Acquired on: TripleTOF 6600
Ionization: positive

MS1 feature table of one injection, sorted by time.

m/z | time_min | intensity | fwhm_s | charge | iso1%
344.697 | 6.12 | 4.8e4 | 4 | 2 | 34
335.691 | 6.12 | 1.6e4 | 4 | 2 | 35
557.289 | 6.12 | 1.3e4 | 4 | 1 | 28
363.669 | 6.12 | 1.2e4 | 4 | 2 | 35
561.276 | 6.13 | 4.6e4 | 4 | 2 | 55
405.214 | 6.17 | 2.1e4 | 4 | 1 | 22
481.047 | 6.19 | 1.3e4 | 4 | 1 | 13
480.846 | 6.19 | 1.2e4 | 4 | 1 | 22
563.281 | 6.23 | 3.0e5 | 3 | 1 | 27
301.118 | 6.23 | 3.5e4 | 3 | 2 | 27
398.201 | 6.23 | 1.1e4 | 3 | 1 | 22
575.286 | 6.24 | 4.5e4 | 4 | 3 | 78
862.426 | 6.24 | 2.8e4 | 3 | 2 | 85
576.618 | 6.24 | 1.5e4 | 3 | 3 | 80
455.787 | 6.24 | 1.1e4 | 4 | 2 | 49
577.265 | 6.26 | 2.1e4 | 3 | 1 | 27
371.675 | 6.27 | 1.7e5 | 4 | 2 | 31
742.342 | 6.27 | 1.3e5 | 4 | 1 | 34
390.648 | 6.27 | 2.4e4 | 4 | 2 | 38
362.669 | 6.27 | 2.3e4 | 4 | 2 | 37
260.768 | 6.27 | 1.4e4 | 4 | 3 | 38
382.662 | 6.27 | 1.3e4 | 4 | 2 | 42
398.633 | 6.27 | 1.2e4 | 4 | 2 | 41
786.864 | 6.28 | 1.0e4 | 4 | 2 | 53
662.649 | 6.31 | 1.1e4 | 3 | 3 | 95
474.268 | 6.37 | 1.3e5 | 4 | 2 | 42
378.170 | 6.38 | 2.5e4 | 4 | 2 | 40
755.331 | 6.38 | 2.5e4 | 4 | 1 | 39
672.831 | 6.38 | 1.4e4 | 4 | 2 | 60
661.342 | 6.39 | 4.6e5 | 4 | 2 | 52
665.348 | 6.39 | 9.8e4 | 4 | 2 | 50
441.230 | 6.39 | 9.3e4 | 4 | 3 | 65
453.878 | 6.39 | 4.0e4 | 4 | 3 | 63
448.557 | 6.39 | 3.3e4 | 3 | 3 | 67
340.661 | 6.39 | 2.7e4 | 4 | - | -
459.202 | 6.39 | 2.2e4 | 4 | 3 | 57
443.901 | 6.39 | 2.2e4 | 4 | 3 | 58
340.912 | 6.39 | 1.9e4 | 3 | - | -
680.315 | 6.39 | 1.5e4 | 4 | 2 | 67
458.866 | 6.39 | 1.2e4 | 4 | - | -
456.549 | 6.39 | 1.1e4 | 4 | 3 | 59
670.873 | 6.42 | 7.7e5 | 4 | 2 | 53
447.584 | 6.42 | 1.4e5 | 4 | 3 | 60
460.233 | 6.42 | 5.4e4 | 4 | 3 | 66
454.909 | 6.42 | 3.5e4 | 3 | 3 | 70
465.556 | 6.42 | 3.3e4 | 4 | 3 | 60
345.427 | 6.42 | 2.6e4 | 4 | 2 | 27
681.861 | 6.42 | 2.5e4 | 4 | 2 | 70
689.845 | 6.42 | 2.1e4 | 4 | 2 | 69
465.221 | 6.42 | 2.0e4 | 4 | - | -
345.677 | 6.42 | 1.7e4 | 4 | - | -
636.835 | 6.42 | 1.5e4 | 4 | 2 | 55
697.829 | 6.42 | 1.1e4 | 4 | 2 | 67
442.236 | 6.44 | 2.4e4 | 3 | - | -
429.576 | 6.46 | 1.9e4 | 17 | 3 | 75
534.935 | 6.49 | 1.0e5 | 4 | 3 | 100
801.896 | 6.49 | 1.0e4 | 4 | 2 | 108
661.631 | 6.53 | 4.1e5 | 3 | 3 | 73
991.940 | 6.53 | 3.7e4 | 3 | 2 | 101
505.960 | 6.53 | 3.4e4 | 4 | 2 | 54
506.210 | 6.53 | 2.9e4 | 4 | 2 | 36
509.953 | 6.53 | 1.8e4 | 3 | 2 | 63
608.571 | 6.53 | 1.7e4 | 12 | 2 | 82
674.278 | 6.53 | 1.5e4 | 3 | 3 | 93
510.204 | 6.53 | 1.5e4 | 5 | 2 | 45
668.955 | 6.53 | 1.5e4 | 3 | 3 | 97
496.473 | 6.53 | 1.2e4 | 3 | 2 | 63
502.465 | 6.53 | 1.1e4 | 5 | 2 | 46
496.724 | 6.53 | 1.1e4 | 3 | 2 | 39
731.312 | 6.55 | 3.5e4 | 4 | 2 | 74
670.854 | 6.55 | 2.4e4 | 3 | 2 | 72
608.822 | 6.55 | 2.0e4 | 13 | 2 | 40
682.338 | 6.55 | 1.7e4 | 3 | 2 | 67
518.782 | 6.62 | 8.2e4 | 4 | 2 | 56
610.795 | 6.64 | 5.8e5 | 3 | 2 | 47
516.338 | 6.64 | 3.1e5 | 4 | 1 | 25
420.181 | 6.64 | 8.9e4 | 3 | 3 | 57
621.784 | 6.64 | 8.6e4 | 3 | 2 | 57
629.768 | 6.64 | 6.1e4 | 3 | 2 | 56
425.506 | 6.64 | 4.5e4 | 4 | 3 | 55
637.753 | 6.64 | 2.8e4 | 3 | 2 | 57
618.790 | 6.64 | 2.7e4 | 4 | 2 | 62
415.519 | 6.64 | 2.5e4 | 4 | 3 | 54
414.854 | 6.64 | 2.1e4 | 4 | 3 | 74
407.531 | 6.64 | 1.9e4 | 4 | 3 | 63
425.169 | 6.64 | 1.9e4 | 3 | - | -
637.249 | 6.64 | 1.4e4 | 3 | - | -
538.317 | 6.64 | 1.0e4 | 3 | 1 | 24
831.398 | 6.66 | 1.9e4 | 4 | 2 | 78
554.601 | 6.66 | 1.2e4 | 4 | 3 | 77
624.565 | 6.68 | 2.5e4 | 4 | 2 | 63
624.816 | 6.68 | 2.3e4 | 4 | 2 | 39
716.351 | 6.73 | 2.9e4 | 4 | 3 | 84
622.943 | 6.77 | 3.3e4 | 3 | 3 | 84
637.620 | 6.77 | 1.7e4 | 3 | 3 | 92
581.317 | 6.80 | 1.1e5 | 4 | 2 | 50
439.711 | 6.81 | 2.9e5 | 4 | 2 | 37
878.413 | 6.81 | 5.9e4 | 3 | 1 | 45
447.222 | 6.81 | 5.4e4 | 3 | 2 | 41
458.686 | 6.81 | 4.4e4 | 4 | 2 | 47
450.700 | 6.81 | 4.3e4 | 4 | 2 | 48
306.125 | 6.81 | 3.6e4 | 4 | 3 | 51
713.334 | 6.81 | 3.5e4 | 4 | 1 | 36
466.672 | 6.81 | 2.2e4 | 4 | 2 | 43
431.197 | 6.81 | 1.6e4 | 3 | 2 | 47
458.212 | 6.81 | 1.4e4 | 3 | - | -
893.435 | 6.81 | 1.4e4 | 3 | 1 | 42
311.453 | 6.81 | 1.4e4 | 4 | 3 | 49
451.695 | 6.81 | 1.3e4 | 4 | 2 | 38
311.132 | 6.81 | 1.2e4 | 4 | - | -
300.794 | 6.81 | 1.1e4 | 4 | - | -
614.266 | 6.81 | 1.0e4 | 4 | 1 | 32
441.708 | 6.82 | 1.7e4 | 4 | 2 | 50
430.556 | 6.89 | 1.5e5 | 3 | 3 | 58
645.327 | 6.89 | 1.8e4 | 3 | 2 | 69
446.549 | 6.89 | 1.1e4 | 4 | 3 | 70
746.848 | 6.91 | 3.5e4 | 4 | 2 | 75
498.234 | 6.91 | 2.0e4 | 4 | 3 | 76
831.104 | 6.92 | 1.3e4 | 4 | 3 | 117
713.681 | 6.93 | 3.7e5 | 3 | 3 | 67
518.260 | 6.93 | 2.3e5 | 4 | 1 | 26
716.350 | 6.93 | 4.4e4 | 4 | 3 | 82
535.511 | 6.93 | 3.2e4 | 4 | 2 | 48
535.762 | 6.93 | 2.5e4 | 4 | 2 | 35
544.998 | 6.93 | 2.0e4 | 4 | 2 | 57
545.248 | 6.93 | 1.8e4 | 4 | 2 | 35
1070.014 | 6.93 | 1.5e4 | 3 | 2 | 106
548.991 | 6.93 | 1.3e4 | 4 | 2 | 57
721.006 | 6.93 | 1.2e4 | 4 | 3 | 100
541.255 | 6.93 | 1.2e4 | 4 | 2 | 63
549.241 | 6.93 | 1.1e4 | 4 | 2 | 39
597.834 | 7.04 | 2.8e5 | 4 | 2 | 49
612.800 | 7.04 | 2.3e4 | 3 | 2 | 63
622.335 | 7.04 | 1.9e4 | 4 | 2 | 60
1186.641 | 7.04 | 1.2e4 | 4 | 1 | 58
593.827 | 7.06 | 1.0e6 | 4 | 2 | 53
396.220 | 7.06 | 6.7e4 | 4 | 3 | 65
408.869 | 7.06 | 6.4e4 | 4 | 3 | 66
414.192 | 7.06 | 3.3e4 | 4 | 3 | 62
604.814 | 7.06 | 2.7e4 | 4 | 2 | 69
398.891 | 7.06 | 2.1e4 | 4 | 3 | 53
404.206 | 7.06 | 2.0e4 | 4 | 3 | 43
411.540 | 7.06 | 1.9e4 | 4 | 3 | 58
597.331 | 7.06 | 1.8e4 | 4 | - | -
413.857 | 7.06 | 1.5e4 | 4 | - | -
403.544 | 7.06 | 1.5e4 | 4 | 3 | 90
306.903 | 7.06 | 1.3e4 | 4 | 2 | 27
416.862 | 7.06 | 1.2e4 | 4 | 3 | 55
620.784 | 7.06 | 1.1e4 | 4 | 2 | 57
443.248 | 7.10 | 3.6e4 | 3 | 1 | 22
624.311 | 7.14 | 1.3e5 | 3 | 3 | 76
506.266 | 7.14 | 5.6e4 | 4 | 2 | 50
935.962 | 7.14 | 5.6e4 | 3 | 2 | 91
631.636 | 7.14 | 2.3e4 | 3 | 3 | 84
477.971 | 7.14 | 2.0e4 | 3 | 2 | 46
478.221 | 7.14 | 1.6e4 | 3 | 1 | 20
636.958 | 7.14 | 1.5e4 | 3 | 3 | 95
642.283 | 7.14 | 1.1e4 | 3 | 3 | 74
481.964 | 7.14 | 1.1e4 | 3 | 2 | 54
396.219 | 7.18 | 4.0e5 | 3 | 2 | 35
791.429 | 7.18 | 3.4e5 | 3 | 1 | 38
626.348 | 7.18 | 1.2e5 | 3 | 1 | 29
407.208 | 7.18 | 8.6e4 | 3 | 2 | 43
415.191 | 7.18 | 6.9e4 | 3 | 2 | 41
277.130 | 7.18 | 4.4e4 | 4 | 3 | 42
813.408 | 7.18 | 3.7e4 | 3 | 1 | 41
835.391 | 7.18 | 3.5e4 | 4 | 1 | 41
423.176 | 7.18 | 3.2e4 | 3 | 2 | 39
166.085 | 7.18 | 3.1e4 | 3 | 1 | 10
408.203 | 7.18 | 2.4e4 | 3 | 2 | 34
271.126 | 7.18 | 1.5e4 | 4 | 3 | 44
364.667 | 7.18 | 1.5e4 | 4 | 2 | 38
422.674 | 7.18 | 1.4e4 | 3 | - | -
449.237 | 7.18 | 1.3e4 | 3 | 1 | 26
608.337 | 7.18 | 1.2e4 | 3 | 1 | 31
282.454 | 7.18 | 1.2e4 | 4 | 3 | 47
737.705 | 7.20 | 9.3e4 | 4 | 3 | 93
553.781 | 7.20 | 1.5e4 | 4 | - | -
553.530 | 7.20 | 1.4e4 | 4 | 2 | 69
531.721 | 7.29 | 2.7e5 | 3 | 2 | 46
367.465 | 7.29 | 3.8e4 | 5 | 3 | 56
542.710 | 7.29 | 3.8e4 | 4 | 2 | 56
550.693 | 7.29 | 2.5e4 | 3 | 2 | 56
1062.431 | 7.29 | 1.8e4 | 3 | 1 | 54
372.789 | 7.29 | 1.3e4 | 5 | 3 | 60
558.678 | 7.29 | 1.2e4 | 4 | 2 | 51
561.767 | 7.31 | 3.3e4 | 4 | 2 | 60
571.939 | 7.31 | 2.1e4 | 3 | 3 | 87
857.404 | 7.31 | 1.6e4 | 3 | 2 | 85
643.642 | 7.45 | 5.0e4 | 4 | 3 | 81
964.959 | 7.45 | 2.3e4 | 4 | 2 | 97
521.332 | 7.47 | 1.1e6 | 4 | 1 | 27
629.268 | 7.47 | 8.1e4 | 4 | 1 | 34
641.028 | 7.47 | 5.0e4 | 4 | 3 | 94
961.037 | 7.47 | 2.0e4 | 3 | 2 | 102
315.138 | 7.47 | 1.7e4 | 4 | 2 | 40
648.353 | 7.47 | 1.1e4 | 4 | 3 | 110
543.311 | 7.47 | 1.1e4 | 4 | 1 | 31
514.280 | 7.49 | 2.1e4 | 4 | 2 | 56
280.142 | 7.49 | 1.2e4 | 4 | 2 | 31
564.803 | 7.50 | 3.8e4 | 4 | 2 | 65
661.332 | 7.57 | 3.0e4 | 4 | 2 | 69
661.583 | 7.57 | 2.7e4 | 4 | 2 | 42
678.663 | 7.57 | 1.4e4 | 3 | 3 | 98
578.351 | 7.58 | 1.1e4 | 4 | 1 | 34
643.969 | 7.60 | 1.0e4 | 4 | 3 | 106
525.236 | 7.63 | 3.6e5 | 3 | 1 | 25
282.095 | 7.63 | 2.1e4 | 4 | 2 | 26
541.229 | 7.63 | 2.1e4 | 4 | 1 | 27
581.279 | 7.63 | 1.8e4 | 4 | 2 | 63
360.156 | 7.63 | 1.4e4 | 3 | 1 | 18
617.327 | 7.69 | 1.1e5 | 4 | 1 | 32
309.167 | 7.69 | 2.1e4 | 4 | 2 | 35
311.165 | 7.69 | 1.7e4 | 5 | 2 | 32
590.258 | 7.71 | 2.9e4 | 4 | 1 | 33
566.258 | 7.72 | 2.4e4 | 3 | 1 | 33
729.340 | 7.75 | 1.4e4 | 3 | 2 | 75
604.978 | 7.78 | 2.8e5 | 4 | 3 | 72
906.963 | 7.78 | 2.6e5 | 4 | 2 | 77
617.626 | 7.78 | 1.5e5 | 4 | 3 | 75
612.303 | 7.78 | 9.7e4 | 4 | 3 | 79
917.952 | 7.78 | 9.2e4 | 4 | 2 | 83
1040.485 | 7.78 | 7.3e4 | 4 | 1 | 45
622.950 | 7.78 | 6.9e4 | 4 | 3 | 74
773.436 | 7.78 | 6.1e4 | 4 | 1 | 37
925.935 | 7.78 | 5.7e4 | 4 | 2 | 84
622.614 | 7.78 | 3.1e4 | 4 | - | -
933.920 | 7.78 | 2.6e4 | 4 | 2 | 77
928.941 | 7.78 | 2.5e4 | 4 | 2 | 89
939.932 | 7.78 | 2.2e4 | 3 | 2 | 92
619.630 | 7.78 | 1.9e4 | 4 | 3 | 84
755.425 | 7.78 | 1.5e4 | 4 | 1 | 38
936.928 | 7.78 | 1.5e4 | 4 | 2 | 86
613.635 | 7.78 | 1.3e4 | 4 | - | -
598.972 | 7.78 | 1.3e4 | 4 | 3 | 93
630.274 | 7.78 | 1.2e4 | 4 | 3 | 77
933.417 | 7.78 | 1.2e4 | 4 | - | -
472.957 | 7.78 | 1.1e4 | 4 | 2 | 61
473.207 | 7.78 | 1.0e4 | 4 | 2 | 34
629.329 | 7.79 | 1.1e4 | 4 | 2 | 73
631.842 | 7.81 | 2.7e4 | 4 | 2 | 62
421.818 | 7.82 | 1.1e4 | 4 | 3 | 65
624.241 | 7.82 | 1.1e4 | 4 | 2 | 47
613.752 | 7.83 | 3.1e4 | 4 | 2 | 46
755.873 | 7.87 | 5.6e5 | 4 | 2 | 64
548.258 | 7.87 | 7.0e4 | 4 | 2 | 48
504.250 | 7.87 | 6.4e4 | 4 | 3 | 73
516.898 | 7.87 | 4.2e4 | 4 | 3 | 75
387.926 | 7.87 | 3.1e4 | 4 | 2 | 32
522.222 | 7.87 | 2.2e4 | 4 | 3 | 69
791.376 | 7.87 | 1.8e4 | 5 | 2 | 61
559.247 | 7.87 | 1.7e4 | 4 | 2 | 56
766.860 | 7.87 | 1.7e4 | 4 | 2 | 87
378.490 | 7.87 | 1.4e4 | 4 | 3 | 57
791.125 | 7.87 | 1.3e4 | 4 | 2 | 115
511.574 | 7.87 | 1.1e4 | 4 | 3 | 91
567.232 | 7.87 | 1.0e4 | 4 | 2 | 55
572.273 | 7.89 | 5.1e4 | 3 | 2 | 57
1143.545 | 7.89 | 2.4e4 | 4 | 2 | 111
388.177 | 7.89 | 2.2e4 | 4 | - | -
775.347 | 7.89 | 1.7e4 | 4 | 1 | 30
521.886 | 7.89 | 1.1e4 | 4 | - | -
762.702 | 7.90 | 5.3e5 | 4 | 1 | 13
763.036 | 7.90 | 3.3e5 | 4 | 1 | 10
763.370 | 7.90 | 1.8e5 | 4 | 1 | 9
572.528 | 7.90 | 3.4e4 | 4 | 2 | 35
581.763 | 7.90 | 2.8e4 | 4 | 2 | 71
582.014 | 7.90 | 2.7e4 | 4 | 2 | 36
770.026 | 7.90 | 1.9e4 | 4 | 3 | 108
585.756 | 7.90 | 1.8e4 | 4 | 2 | 68
586.007 | 7.90 | 1.7e4 | 4 | 2 | 42
578.269 | 7.90 | 1.4e4 | 4 | 2 | 49
465.813 | 7.90 | 1.3e4 | 4 | - | -
465.612 | 7.90 | 1.1e4 | 4 | - | -
775.683 | 7.90 | 1.1e4 | 4 | 3 | 72
578.020 | 7.90 | 1.0e4 | 4 | 2 | 90
848.712 | 7.97 | 2.2e4 | 4 | 3 | 130
843.051 | 7.99 | 1.7e5 | 3 | 1 | 22
843.385 | 7.99 | 9.9e4 | 5 | 1 | 21
843.719 | 7.99 | 7.2e4 | 5 | 1 | 14
761.729 | 7.99 | 3.7e4 | 4 | 3 | 90
632.539 | 7.99 | 2.7e4 | 4 | 2 | 69
632.789 | 7.99 | 2.5e4 | 5 | 2 | 47
642.025 | 7.99 | 2.4e4 | 4 | 2 | 79
642.276 | 7.99 | 2.3e4 | 5 | 2 | 57
646.270 | 7.99 | 1.7e4 | 5 | 2 | 65
646.018 | 7.99 | 1.5e4 | 5 | 2 | 97
638.284 | 7.99 | 1.5e4 | 5 | 2 | 76
638.033 | 7.99 | 1.5e4 | 5 | 2 | 102
514.022 | 7.99 | 1.2e4 | 4 | 1 | 9
513.821 | 7.99 | 1.1e4 | 4 | 1 | 17
785.914 | 8.10 | 2.1e5 | 4 | 2 | 70
524.277 | 8.10 | 6.8e4 | 4 | 3 | 74
536.926 | 8.10 | 2.4e4 | 4 | 3 | 79
531.603 | 8.10 | 2.0e4 | 4 | 3 | 84
542.249 | 8.10 | 1.5e4 | 4 | 3 | 69
402.946 | 8.10 | 1.3e4 | 4 | 2 | 39
796.901 | 8.10 | 1.1e4 | 4 | 2 | 83
403.197 | 8.10 | 1.1e4 | 4 | - | -
647.375 | 8.12 | 2.0e5 | 6 | 1 | 33
516.279 | 8.12 | 4.5e4 | 6 | 1 | 28
324.191 | 8.12 | 3.3e4 | 6 | 2 | 36
760.567 | 8.14 | 2.5e4 | 4 | 1 | 20
760.768 | 8.14 | 2.1e4 | 4 | 1 | 15
343.164 | 8.14 | 1.9e4 | 6 | 2 | 37
760.968 | 8.14 | 1.6e4 | 4 | 1 | 11
760.365 | 8.14 | 1.5e4 | 4 | 1 | 49
761.168 | 8.14 | 1.2e4 | 4 | 1 | 7
804.363 | 8.16 | 1.2e4 | 4 | 3 | 114
399.177 | 8.25 | 1.4e5 | 5 | 1 | 20
760.641 | 8.32 | 1.3e4 | 4 | 2 | 50
503.765 | 8.36 | 5.2e5 | 4 | 2 | 43
514.755 | 8.36 | 1.5e5 | 4 | 2 | 46
348.828 | 8.36 | 1.0e5 | 4 | 3 | 45
1006.521 | 8.36 | 8.3e4 | 3 | 1 | 45
522.737 | 8.36 | 6.6e4 | 4 | 2 | 49
354.151 | 8.36 | 3.4e4 | 4 | 3 | 50
530.722 | 8.36 | 3.0e4 | 4 | 2 | 50
344.166 | 8.36 | 2.4e4 | 4 | 3 | 43
343.501 | 8.36 | 2.1e4 | 4 | 3 | 69
602.310 | 8.36 | 2.0e4 | 4 | 1 | 39
530.219 | 8.36 | 1.7e4 | 4 | - | -
679.654 | 8.36 | 1.6e4 | 4 | 3 | 107
1028.499 | 8.36 | 1.4e4 | 3 | 1 | 50
503.242 | 8.36 | 1.4e4 | 4 | - | -
405.214 | 8.36 | 1.4e4 | 4 | 1 | 20
631.342 | 8.47 | 1.8e4 | 3 | 1 | 33
668.835 | 8.51 | 5.2e5 | 4 | 2 | 54
679.825 | 8.51 | 1.5e5 | 4 | 2 | 60
458.874 | 8.51 | 1.0e5 | 4 | 3 | 59
687.807 | 8.51 | 5.0e4 | 4 | 2 | 65
464.198 | 8.51 | 4.4e4 | 4 | 3 | 60
454.213 | 8.51 | 2.7e4 | 4 | 3 | 59
844.474 | 8.51 | 2.5e4 | 4 | 1 | 40
695.792 | 8.51 | 2.3e4 | 4 | 2 | 60
453.548 | 8.51 | 2.2e4 | 4 | 3 | 83
463.862 | 8.51 | 1.8e4 | 4 | - | -
493.190 | 8.51 | 1.4e4 | 4 | 1 | 25
446.224 | 8.51 | 1.3e4 | 4 | 3 | 71
695.288 | 8.51 | 1.3e4 | 4 | - | -
806.015 | 8.54 | 2.1e4 | 4 | 3 | 141
736.040 | 8.55 | 1.7e4 | 4 | 3 | 109
691.827 | 8.68 | 2.7e5 | 4 | 2 | 60
702.816 | 8.68 | 7.7e4 | 4 | 2 | 67
474.202 | 8.68 | 6.4e4 | 4 | 3 | 65
479.525 | 8.68 | 2.7e4 | 4 | 3 | 63
710.798 | 8.68 | 2.1e4 | 4 | 2 | 73
469.540 | 8.68 | 1.7e4 | 4 | 3 | 61
468.875 | 8.68 | 1.4e4 | 4 | 3 | 83
718.783 | 8.68 | 1.1e4 | 4 | 2 | 63
479.190 | 8.68 | 1.1e4 | 4 | - | -
855.379 | 8.73 | 1.2e4 | 4 | 2 | 83
836.408 | 8.75 | 1.1e5 | 4 | 2 | 78
570.589 | 8.75 | 3.6e4 | 4 | 3 | 81
847.397 | 8.75 | 3.3e4 | 4 | 2 | 83
557.940 | 8.75 | 3.1e4 | 4 | 3 | 83
575.913 | 8.75 | 1.9e4 | 4 | 3 | 77
565.265 | 8.75 | 1.5e4 | 4 | 3 | 95
642.300 | 9.16 | 2.2e5 | 4 | 2 | 59
653.289 | 9.16 | 4.8e4 | 4 | 2 | 67
441.184 | 9.16 | 4.2e4 | 4 | 3 | 67
644.298 | 9.16 | 3.6e4 | 4 | 2 | 63
661.272 | 9.16 | 1.9e4 | 4 | 2 | 72
446.508 | 9.16 | 1.8e4 | 4 | 3 | 70
436.523 | 9.16 | 1.2e4 | 4 | 3 | 62
669.258 | 9.16 | 1.1e4 | 4 | 2 | 64
435.857 | 9.16 | 1.0e4 | 4 | 3 | 83
670.313 | 9.20 | 2.5e5 | 4 | 2 | 60
681.302 | 9.20 | 5.7e4 | 4 | 2 | 69
459.859 | 9.20 | 4.8e4 | 4 | 3 | 68
689.285 | 9.20 | 2.5e4 | 4 | 2 | 72
697.271 | 9.20 | 1.6e4 | 4 | 2 | 66
672.310 | 9.22 | 3.8e4 | 5 | 2 | 64
465.184 | 9.22 | 2.6e4 | 4 | 3 | 68
455.198 | 9.22 | 1.5e4 | 4 | 3 | 62
454.532 | 9.22 | 1.1e4 | 4 | 3 | 88
402.207 | 9.27 | 1.7e4 | 4 | 2 | 49
803.405 | 9.27 | 1.2e4 | 4 | 1 | 43
523.206 | 9.33 | 3.6e4 | 4 | 2 | 54
542.179 | 9.33 | 1.4e4 | 4 | 2 | 57
596.968 | 9.47 | 1.3e4 | 4 | 3 | 106
503.202 | 10.27 | 4.9e4 | 4 | 1 | 28
226.179 | 10.50 | 2.0e4 | 4 | 1 | 16
200.236 | 10.56 | 3.6e4 | 4 | 1 | 13
558.787 | 10.78 | 1.6e4 | 4 | 2 | 61
560.784 | 10.78 | 1.3e4 | 4 | 2 | 60
230.248 | 12.84 | 7.1e5 | 5 | 1 | 13
459.486 | 12.84 | 7.7e4 | 5 | 1 | 28
398.240 | 13.19 | 8.0e4 | 5 | 1 | 21
435.306 | 13.19 | 6.9e4 | 5 | 1 | 24
376.258 | 13.19 | 6.0e4 | 5 | 1 | 21
421.316 | 13.19 | 4.6e4 | 5 | 1 | 24
253.262 | 13.60 | 1.4e4 | 4 | 1 | 17
311.268 | 13.66 | 2.8e4 | 4 | 1 | 18
258.278 | 14.51 | 4.3e4 | 3 | 1 | 15
298.345 | 14.87 | 1.7e4 | 3 | 1 | 21
326.377 | 15.18 | 6.9e4 | 3 | 1 | 21
289.152 | 15.26 | 1.2e4 | 4 | 1 | 12
457.275 | 15.40 | 3.6e4 | 3 | 1 | 21
494.340 | 15.40 | 1.1e4 | 3 | 1 | 25
